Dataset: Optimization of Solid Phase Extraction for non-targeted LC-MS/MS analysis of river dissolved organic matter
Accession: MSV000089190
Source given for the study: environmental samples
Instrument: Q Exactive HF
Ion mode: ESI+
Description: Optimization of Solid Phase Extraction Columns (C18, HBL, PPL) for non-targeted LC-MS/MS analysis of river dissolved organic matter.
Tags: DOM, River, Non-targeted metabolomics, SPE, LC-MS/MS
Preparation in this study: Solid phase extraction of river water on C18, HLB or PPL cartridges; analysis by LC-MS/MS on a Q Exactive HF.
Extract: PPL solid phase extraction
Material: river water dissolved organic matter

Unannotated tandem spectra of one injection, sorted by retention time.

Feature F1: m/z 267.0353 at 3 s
strong (>30%): 73.0474 91.0578 229.0017
medium (5-30%): 211.0272 227.0228 247.0118 251.0031 252.9836 265.0197 267.0338
weak (<5%): 248.9894

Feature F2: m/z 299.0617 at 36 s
strong (>30%): 299.0615
medium (5-30%): 150.0547 266.9995 281.0513 283.0292
weak (<5%): 108.0104 201.2363

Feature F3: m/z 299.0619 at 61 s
strong (>30%): 299.0621
medium (5-30%): 74.0968 219.8667 254.1152 281.0526 283.0305

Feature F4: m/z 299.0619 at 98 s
strong (>30%): 299.0620
medium (5-30%): 74.0969 172.8391 219.9391 281.0508 283.0298 285.0286 287.9619

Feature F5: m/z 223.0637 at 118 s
strong (>30%): 55.0186 91.0581 95.0495 103.0394 166.0736 205.0622 209.0118 223.0627
medium (5-30%): 102.0555 108.0450 163.0747 177.1030 181.0440 205.1344

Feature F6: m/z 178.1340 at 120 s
strong (>30%): 178.1345
medium (5-30%): 88.0221
weak (<5%): 150.0919 160.0756

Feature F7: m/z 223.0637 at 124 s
strong (>30%): 73.0472 105.0703 166.0735 178.0867 181.0984 195.1141 205.0621 207.0338 223.0615
medium (5-30%): 59.0498 79.0550 117.0548 170.8756 209.0123

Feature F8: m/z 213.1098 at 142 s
strong (>30%): 213.1097
medium (5-30%): 113.1162
weak (<5%): 53.9604 88.0762 95.0499 105.0702 105.9970 121.1022 131.1088 151.0737 153.0901 170.8212

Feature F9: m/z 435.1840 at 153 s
strong (>30%): 435.1835
medium (5-30%): 218.7909 287.1100 361.1462
weak (<5%): 169.8542

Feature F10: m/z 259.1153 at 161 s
strong (>30%): 259.1121
medium (5-30%): 120.0807 171.1176 241.0947 241.1214

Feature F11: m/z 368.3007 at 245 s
strong (>30%): 74.0970
medium (5-30%): 57.0707 59.0498 103.0756

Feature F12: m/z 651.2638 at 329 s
strong (>30%): 651.2639
medium (5-30%): 65.0591 65.0783 74.0969 87.0443 89.0599 246.1201 303.3203 451.3359 537.1915 554.6266

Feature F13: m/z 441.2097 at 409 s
strong (>30%): 441.2107
medium (5-30%): 74.0967 93.0702 95.0854 107.0858 149.0962 161.0963 242.7551 369.1495
weak (<5%): 83.0501 109.0645 211.0940 241.7596 344.1659

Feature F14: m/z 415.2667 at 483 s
strong (>30%): 415.2701
medium (5-30%): 69.9476 81.0704 93.0706 109.1017 119.0861 121.1010 123.0799 131.0860 137.0957 173.0206 173.0625 201.0929 303.3240

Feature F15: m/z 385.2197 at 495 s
strong (>30%): 385.2145
medium (5-30%): 74.0967 81.0701 107.0857 109.1014 185.9705 251.1419 313.1980 327.2126 367.2416
weak (<5%): 69.0701 104.1185 159.8584 191.9449

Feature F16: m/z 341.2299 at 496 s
strong (>30%): 341.2299
medium (5-30%): 323.2032
weak (<5%): 74.0972 81.0706 85.9605 91.0545 91.1079 93.0703 105.0705 109.1014 119.0861 133.1006 143.0852 221.9979

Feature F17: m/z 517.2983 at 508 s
strong (>30%): 517.2963
medium (5-30%): 74.0970 93.0699 209.0238 295.3018 303.3208 459.2921

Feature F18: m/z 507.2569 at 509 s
strong (>30%): 507.2574
medium (5-30%): 59.0498 74.0969
weak (<5%): 57.9208

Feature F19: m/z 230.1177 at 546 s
strong (>30%): 230.1176
medium (5-30%): 200.0708 202.2166
weak (<5%): 72.0444 104.1379

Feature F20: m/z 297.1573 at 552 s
strong (>30%): 297.1559
medium (5-30%): 57.0706 67.0546 69.0704 71.0859 81.0705 95.0857 99.0805 109.1009 121.1015 157.1013 195.1169 233.1883 251.1779

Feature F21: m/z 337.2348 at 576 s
strong (>30%): 337.2340
medium (5-30%): 95.0857 107.0859 109.1013 119.0852 185.1337

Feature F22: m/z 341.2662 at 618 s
strong (>30%): 341.2649
weak (<5%): 133.1012 175.0242 247.8488 303.3373

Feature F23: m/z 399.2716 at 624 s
strong (>30%): 57.0704 69.0704 101.0965 291.1927 341.2650
medium (5-30%): 81.9664 358.9649

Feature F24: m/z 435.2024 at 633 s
strong (>30%): 435.2029
medium (5-30%): 57.0705 71.0861 74.0970 89.0599 105.0699 367.1642
weak (<5%): 81.0706 85.1017 97.1026 119.0861

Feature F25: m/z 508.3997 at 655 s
strong (>30%): 74.0970
medium (5-30%): 57.0705 84.0162 265.9395

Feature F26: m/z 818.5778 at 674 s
strong (>30%): 74.0971
medium (5-30%): 57.0706 223.7161
weak (<5%): 92.9642

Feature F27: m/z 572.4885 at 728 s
strong (>30%): 74.0971
medium (5-30%): 57.0706 217.2286

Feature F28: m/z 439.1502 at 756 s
strong (>30%): 371.1623
medium (5-30%): 187.2993 217.5394 303.3347
weak (<5%): 59.6387 301.4666

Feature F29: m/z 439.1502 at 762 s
strong (>30%): 371.1622
medium (5-30%): 67.5310 193.5869 217.5221 217.5474 303.3316 316.1852
weak (<5%): 55.7799 65.2676 93.7337

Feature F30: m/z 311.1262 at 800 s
strong (>30%): 142.9387 311.1254
medium (5-30%): 62.8718 78.5625 79.7931 81.7342 89.1687 119.8217 181.5653 219.1965 219.7169 266.5457
weak (<5%): 60.4888

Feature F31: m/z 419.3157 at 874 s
strong (>30%): 57.0706 71.0862 85.1017 149.0233

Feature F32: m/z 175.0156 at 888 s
strong (>30%): 55.0186 175.0158
medium (5-30%): 151.9385
weak (<5%): 147.0201

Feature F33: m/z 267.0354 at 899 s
strong (>30%): 73.0474 91.0579 229.0016 252.9834
medium (5-30%): 211.0275 225.0434 227.0224 247.0126 251.0029 265.0195 267.0345
weak (<5%): 114.0738 248.9897

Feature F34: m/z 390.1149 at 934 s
strong (>30%): 283.0300 285.0451
medium (5-30%): 266.9996 301.0398
weak (<5%): 267.0326 269.0133

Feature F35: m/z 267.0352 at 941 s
strong (>30%): 73.0474 91.0578 229.0013
medium (5-30%): 225.0427 227.0217 247.0118 251.0042 252.9836 265.0191 267.0341
weak (<5%): 211.0274

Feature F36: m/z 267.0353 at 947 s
strong (>30%): 73.0474 91.0578 229.0014
medium (5-30%): 211.0277 225.0428 227.0223 251.0045 252.9835 265.0193 267.0349
weak (<5%): 222.9498 240.9485 247.0121
